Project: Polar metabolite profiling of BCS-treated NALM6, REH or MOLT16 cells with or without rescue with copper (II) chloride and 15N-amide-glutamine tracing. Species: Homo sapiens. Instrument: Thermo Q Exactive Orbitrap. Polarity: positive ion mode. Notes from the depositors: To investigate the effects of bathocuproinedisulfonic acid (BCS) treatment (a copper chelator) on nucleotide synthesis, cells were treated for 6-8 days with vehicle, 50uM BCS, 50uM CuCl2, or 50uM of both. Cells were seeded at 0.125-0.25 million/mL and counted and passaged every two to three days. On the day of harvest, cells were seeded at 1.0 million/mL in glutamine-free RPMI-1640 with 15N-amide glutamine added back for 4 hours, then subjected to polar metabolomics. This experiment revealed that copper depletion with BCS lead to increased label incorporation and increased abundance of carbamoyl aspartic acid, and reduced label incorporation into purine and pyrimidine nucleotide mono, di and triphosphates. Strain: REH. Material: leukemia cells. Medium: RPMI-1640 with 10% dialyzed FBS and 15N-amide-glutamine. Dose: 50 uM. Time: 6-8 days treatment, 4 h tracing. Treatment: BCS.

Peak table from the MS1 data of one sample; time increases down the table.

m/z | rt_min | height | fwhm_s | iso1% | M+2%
154.098 | 0.40 | 1.4e5 | 25 | - | -
175.098 | 0.43 | 1.1e5 | 26 | - | -
170.093 | 0.43 | 7.7e4 | 22 | - | -
123.081 | 0.74 | 7.0e4 | 31 | - | -
237.196 | 0.79 | 4.6e5 | 85 | 16 | -
144.982 | 1.52 | 2.1e5 | 103 | - | -
182.191 | 1.54 | 4.1e5 | 74 | 14 | -
73.076 | 1.59 | 1.8e5 | 6 | - | -
136.087 | 1.59 | 1.6e5 | 53 | - | -
909.542 | 1.62 | 2.4e5 | 12 | 55 | -
577.517 | 1.64 | 4.3e5 | 15 | - | -
859.526 | 1.64 | 1.4e5 | 9 | - | -
863.557 | 1.64 | 1.4e5 | 9 | - | -
834.525 | 1.64 | 9.3e4 | 6 | - | -
788.540 | 1.67 | 9.0e5 | 15 | 50 | -
887.560 | 1.67 | 8.7e5 | 13 | 62 | 26
812.541 | 1.67 | 7.8e5 | 12 | 42 | -
762.523 | 1.67 | 6.7e5 | 18 | 48 | -
625.516 | 1.67 | 4.8e5 | 12 | 41 | -
90.066 | 1.67 | 4.3e5 | 6 | - | -
603.535 | 1.67 | 2.8e5 | 15 | 51 | -
885.543 | 1.67 | 2.5e5 | 12 | 89 | -
100.509 | 1.67 | 2.2e5 | 12 | - | -
599.503 | 1.67 | 1.9e5 | 9 | - | -
864.568 | 1.67 | 1.6e5 | 9 | - | -
100.621 | 1.67 | 1.2e5 | 6 | - | -
810.522 | 1.67 | 1.0e5 | 8 | - | -
902.390 | 1.69 | 9.2e5 | 15 | 70 | -
885.363 | 1.69 | 5.3e5 | 13 | 47 | -
82.955 | 1.69 | 4.8e5 | 7 | - | -
918.369 | 1.69 | 4.5e5 | 12 | 52 | -
930.605 | 1.69 | 3.6e5 | 13 | - | -
90.177 | 1.69 | 3.3e5 | 6 | - | -
878.564 | 1.69 | 3.3e5 | 18 | 53 | -
901.341 | 1.69 | 3.0e5 | 13 | - | -
660.554 | 1.69 | 2.3e5 | 13 | - | -
869.367 | 1.69 | 2.1e5 | 12 | 68 | -
339.288 | 1.69 | 1.8e5 | 13 | - | -
928.588 | 1.69 | 1.3e5 | 7 | - | -
795.567 | 1.72 | 8.3e5 | 28 | - | -
680.475 | 1.72 | 7.3e5 | 18 | 50 | -
880.583 | 1.72 | 6.1e5 | 18 | 63 | -
84.507 | 1.72 | 5.4e5 | 10 | - | -
654.330 | 1.72 | 5.1e5 | 13 | - | -
810.674 | 1.72 | 4.4e5 | 35 | - | -
676.297 | 1.72 | 3.9e5 | 18 | - | -
701.573 | 1.72 | 3.1e5 | 9 | - | -
688.582 | 1.72 | 3.0e5 | 19 | - | -
658.290 | 1.72 | 2.7e5 | 13 | - | -
932.619 | 1.72 | 2.5e5 | 12 | - | -
646.253 | 1.72 | 2.1e5 | 6 | - | -
634.537 | 1.72 | 1.8e5 | 9 | - | -
369.350 | 1.72 | 1.7e5 | 20 | - | -
88.400 | 1.72 | 1.7e5 | 6 | - | -
83.393 | 1.72 | 1.5e5 | 16 | - | -
866.581 | 1.72 | 1.4e5 | 9 | - | -
774.537 | 1.74 | 8.6e5 | 23 | 65 | -
674.281 | 1.74 | 7.3e5 | 15 | - | -
663.452 | 1.74 | 7.0e5 | 20 | 62 | -
882.596 | 1.74 | 6.5e5 | 19 | 59 | -
876.554 | 1.74 | 4.6e5 | 16 | - | -
662.570 | 1.74 | 4.2e5 | 17 | - | -
781.587 | 1.74 | 3.8e5 | 20 | - | -
716.518 | 1.74 | 3.8e5 | 28 | - | -
823.600 | 1.74 | 3.8e5 | 23 | - | -
885.614 | 1.74 | 3.8e5 | 20 | - | -
85.398 | 1.74 | 3.7e5 | 7 | - | -
820.580 | 1.74 | 3.6e5 | 22 | - | -
702.537 | 1.74 | 3.3e5 | 55 | - | -
672.270 | 1.74 | 3.2e5 | 10 | - | -
743.539 | 1.74 | 2.9e5 | 23 | - | -
888.641 | 1.74 | 2.6e5 | 20 | - | -
92.509 | 1.74 | 2.2e5 | 19 | - | -
85.394 | 1.74 | 2.1e5 | 34 | - | -
848.607 | 1.74 | 2.0e5 | 12 | - | -
804.584 | 1.74 | 2.0e5 | 9 | - | -
765.555 | 1.74 | 1.8e5 | 12 | - | -
90.514 | 1.74 | 1.6e5 | 15 | - | -
184.074 | 1.77 | 8.2e5 | 29 | - | -
740.520 | 1.77 | 7.4e5 | 26 | 62 | -
823.637 | 1.77 | 6.9e5 | 22 | 51 | 22
732.583 | 1.77 | 6.1e5 | 31 | 52 | -
90.177 | 1.77 | 4.6e5 | 19 | - | -
824.611 | 1.77 | 4.4e5 | 23 | 65 | -
538.521 | 1.77 | 4.4e5 | 17 | 52 | -
526.362 | 1.77 | 3.7e5 | 16 | 62 | -
760.650 | 1.77 | 3.5e5 | 23 | - | -
88.289 | 1.77 | 3.5e5 | 9 | - | -
92.957 | 1.77 | 3.3e5 | 20 | - | -
691.308 | 1.77 | 3.1e5 | 13 | - | -
78.174 | 1.77 | 2.9e5 | 7 | - | -
84.732 | 1.77 | 2.6e5 | 25 | - | -
638.569 | 1.77 | 2.6e5 | 29 | - | -
816.581 | 1.77 | 2.6e5 | 15 | 63 | -
78.503 | 1.77 | 2.6e5 | 7 | - | -
87.287 | 1.77 | 2.4e5 | 19 | - | -
890.657 | 1.77 | 2.1e5 | 20 | - | -
93.068 | 1.77 | 1.9e5 | 12 | - | -
684.198 | 1.77 | 1.9e5 | 9 | - | -
802.662 | 1.77 | 1.6e5 | 10 | - | -
88.513 | 1.77 | 1.5e5 | 10 | - | -
644.558 | 1.77 | 1.4e5 | 15 | - | -
90.401 | 1.77 | 1.3e5 | 12 | - | -
89.842 | 1.79 | 9.2e5 | 20 | - | -
864.641 | 1.79 | 8.6e5 | 23 | 59 | -
256.850 | 1.79 | 7.7e5 | 26 | - | -
87.511 | 1.79 | 7.3e5 | 26 | - | -
804.549 | 1.79 | 6.3e5 | 19 | 59 | -
81.618 | 1.79 | 4.8e5 | 13 | - | -
89.953 | 1.79 | 4.7e5 | 20 | - | -
87.623 | 1.79 | 4.0e5 | 29 | - | -
886.625 | 1.79 | 3.9e5 | 20 | 51 | -
87.063 | 1.79 | 3.8e5 | 7 | - | -
81.505 | 1.79 | 3.7e5 | 10 | - | -
87.398 | 1.79 | 3.6e5 | 28 | - | -
83.067 | 1.79 | 3.1e5 | 9 | - | -
764.515 | 1.79 | 3.0e5 | 31 | 58 | -
778.532 | 1.79 | 2.8e5 | 15 | - | -
818.566 | 1.79 | 2.8e5 | 15 | - | -
89.618 | 1.79 | 2.7e5 | 17 | - | -
84.283 | 1.79 | 2.6e5 | 19 | - | -
722.507 | 1.79 | 2.6e5 | 32 | - | -
783.599 | 1.79 | 2.5e5 | 17 | - | -
92.733 | 1.79 | 2.5e5 | 20 | - | -
89.840 | 1.79 | 2.4e5 | 22 | - | -
90.290 | 1.79 | 2.4e5 | 26 | - | -
764.551 | 1.79 | 2.2e5 | 39 | - | -
79.841 | 1.79 | 2.1e5 | 28 | - | -
87.509 | 1.79 | 2.0e5 | 28 | - | -
87.735 | 1.79 | 1.9e5 | 33 | - | -
82.951 | 1.79 | 1.9e5 | 31 | - | -
520.509 | 1.79 | 1.9e5 | 12 | - | -
690.502 | 1.79 | 1.7e5 | 20 | - | -
88.065 | 1.79 | 1.5e5 | 15 | - | -
92.844 | 1.79 | 1.4e5 | 9 | - | -
136.087 | 1.79 | 1.4e5 | 9 | - | -
81.394 | 1.81 | 7.9e5 | 26 | - | -
86.951 | 1.81 | 7.8e5 | 22 | - | -
84.285 | 1.81 | 7.6e5 | 22 | - | -
754.530 | 1.81 | 7.3e5 | 22 | 55 | -
822.596 | 1.81 | 6.9e5 | 19 | - | -
82.955 | 1.81 | 6.2e5 | 23 | - | -
842.654 | 1.81 | 5.4e5 | 15 | 42 | -
466.175 | 1.81 | 5.2e5 | 17 | - | -
884.611 | 1.81 | 4.9e5 | 23 | - | -
728.519 | 1.81 | 4.8e5 | 20 | 57 | -
87.175 | 1.81 | 4.6e5 | 22 | - | -
742.535 | 1.81 | 4.3e5 | 34 | - | -
84.396 | 1.81 | 3.6e5 | 20 | - | -
742.571 | 1.81 | 3.3e5 | 19 | - | -
636.494 | 1.81 | 3.3e5 | 16 | - | -
811.664 | 1.81 | 3.2e5 | 32 | - | -
877.557 | 1.81 | 3.0e5 | 15 | - | -
449.148 | 1.81 | 3.0e5 | 15 | - | -
655.333 | 1.81 | 2.8e5 | 19 | - | -
800.648 | 1.81 | 2.7e5 | 17 | - | -
738.540 | 1.81 | 2.5e5 | 32 | - | -
728.554 | 1.81 | 2.3e5 | 31 | - | -
300.198 | 1.81 | 2.2e5 | 19 | - | -
717.523 | 1.81 | 2.0e5 | 12 | - | -
850.623 | 1.81 | 1.8e5 | 12 | - | -
89.952 | 1.81 | 1.6e5 | 16 | - | -
89.729 | 1.81 | 1.4e5 | 10 | - | -
846.630 | 1.81 | 1.3e5 | 9 | - | -
798.593 | 1.84 | 8.7e5 | 25 | 47 | -
780.584 | 1.84 | 7.1e5 | 35 | - | -
716.555 | 1.84 | 6.5e5 | 25 | 48 | -
105.033 | 1.84 | 5.1e5 | 6 | - | -
352.319 | 1.84 | 4.8e5 | 19 | - | -
690.537 | 1.84 | 4.3e5 | 17 | 45 | -
78.174 | 1.84 | 3.9e5 | 23 | - | -
351.242 | 1.84 | 3.9e5 | 19 | 59 | -
406.999 | 1.84 | 3.9e5 | 26 | - | -
678.501 | 1.84 | 3.6e5 | 16 | - | -
312.325 | 1.84 | 3.6e5 | 16 | - | -
772.542 | 1.84 | 3.6e5 | 16 | 45 | -
401.340 | 1.84 | 3.4e5 | 25 | - | -
817.645 | 1.84 | 3.4e5 | 31 | - | -
689.554 | 1.84 | 3.2e5 | 20 | - | -
184.070 | 1.84 | 3.1e5 | 25 | - | -
576.409 | 1.84 | 2.8e5 | 15 | - | -
605.550 | 1.84 | 2.2e5 | 16 | - | -
277.179 | 1.84 | 2.2e5 | 20 | - | -
850.661 | 1.84 | 2.1e5 | 15 | - | -
86.950 | 1.84 | 2.1e5 | 19 | - | -
81.729 | 1.84 | 2.0e5 | 10 | - | -
81.393 | 1.84 | 1.9e5 | 26 | - | -
866.034 | 1.84 | 1.7e5 | 6 | - | -
352.159 | 1.86 | 8.8e5 | 16 | - | -
336.325 | 1.86 | 4.2e5 | 41 | - | -
740.556 | 1.86 | 3.8e5 | 13 | 52 | -
664.526 | 1.86 | 3.2e5 | 19 | - | -
692.518 | 1.86 | 3.1e5 | 20 | - | -
257.185 | 1.86 | 3.0e5 | 15 | - | -
275.112 | 1.86 | 2.9e5 | 12 | - | -
78.503 | 1.86 | 2.6e5 | 19 | - | -
620.433 | 1.86 | 2.6e5 | 16 | - | -
786.520 | 1.86 | 2.3e5 | 26 | - | -
342.189 | 1.86 | 2.3e5 | 10 | - | -
799.634 | 1.86 | 2.3e5 | 16 | - | -
